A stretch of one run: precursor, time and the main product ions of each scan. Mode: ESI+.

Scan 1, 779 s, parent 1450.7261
> 25 %: 158.9642, 226.9516, 362.9263, 430.9139. 5–25 %: 294.9403, 498.9027, 566.8898, 634.8746, 702.8640. ≤ 5 %: 303.3402.

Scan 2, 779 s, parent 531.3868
> 25 %: 531.3877. 5–25 %: 90.9772, 158.9641, 303.3344. ≤ 5 %: 65.9568, 190.9706.

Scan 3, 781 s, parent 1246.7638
> 25 %: 158.9642, 226.9516, 430.9139. 5–25 %: 90.9772, 362.9264, 498.9014. ≤ 5 %: 294.9388, 566.8892.

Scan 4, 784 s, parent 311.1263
> 25 %: 142.9387, 311.1262. 5–25 %: 175.0344, 217.7758, 217.8004. ≤ 5 %: 218.0465, 303.3237.

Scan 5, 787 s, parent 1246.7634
> 25 %: 158.9641, 226.9515, 362.9261, 430.9139. 5–25 %: 90.9771, 294.9390, 498.9007, 566.8856.

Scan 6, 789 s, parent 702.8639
> 25 %: 90.9772, 158.9642, 226.9515. 5–25 %: 362.9268.

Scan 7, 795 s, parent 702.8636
> 25 %: 90.9771, 158.9642, 226.9515. 5–25 %: 362.9260.

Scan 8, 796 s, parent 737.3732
> 25 %: 617.4225, 737.3735. 5–25 %: 74.0971, 90.9771, 226.9519. ≤ 5 %: 81.9282, 88.1254, 158.9643, 363.6555, 608.4073.

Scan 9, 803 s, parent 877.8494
> 25 %: 90.9771, 129.9877, 158.9640, 226.9520, 265.9621. 5–25 %: 197.9756, 303.3141, 362.9238, 401.9374, 507.8274.

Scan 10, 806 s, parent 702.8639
> 25 %: 90.9771, 158.9642, 226.9515. 5–25 %: 362.9264.

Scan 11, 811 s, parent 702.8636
> 25 %: 90.9771, 158.9642, 226.9515. 5–25 %: 362.9272.

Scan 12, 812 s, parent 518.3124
> 25 %: 74.0970, 202.9621, 220.9726, 333.0966. 5–25 %: 57.0705, 71.0860, 235.1309, 445.2234. ≤ 5 %: 202.9412, 315.0875.

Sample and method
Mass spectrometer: Q Exactive HF
Study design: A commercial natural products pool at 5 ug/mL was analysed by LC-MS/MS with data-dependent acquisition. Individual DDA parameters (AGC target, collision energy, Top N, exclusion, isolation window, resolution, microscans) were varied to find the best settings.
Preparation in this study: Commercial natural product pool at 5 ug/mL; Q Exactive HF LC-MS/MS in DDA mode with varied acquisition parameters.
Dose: 5 ug/mL
Method: DDA, Top 3
Material: commercial natural products pool
Dataset: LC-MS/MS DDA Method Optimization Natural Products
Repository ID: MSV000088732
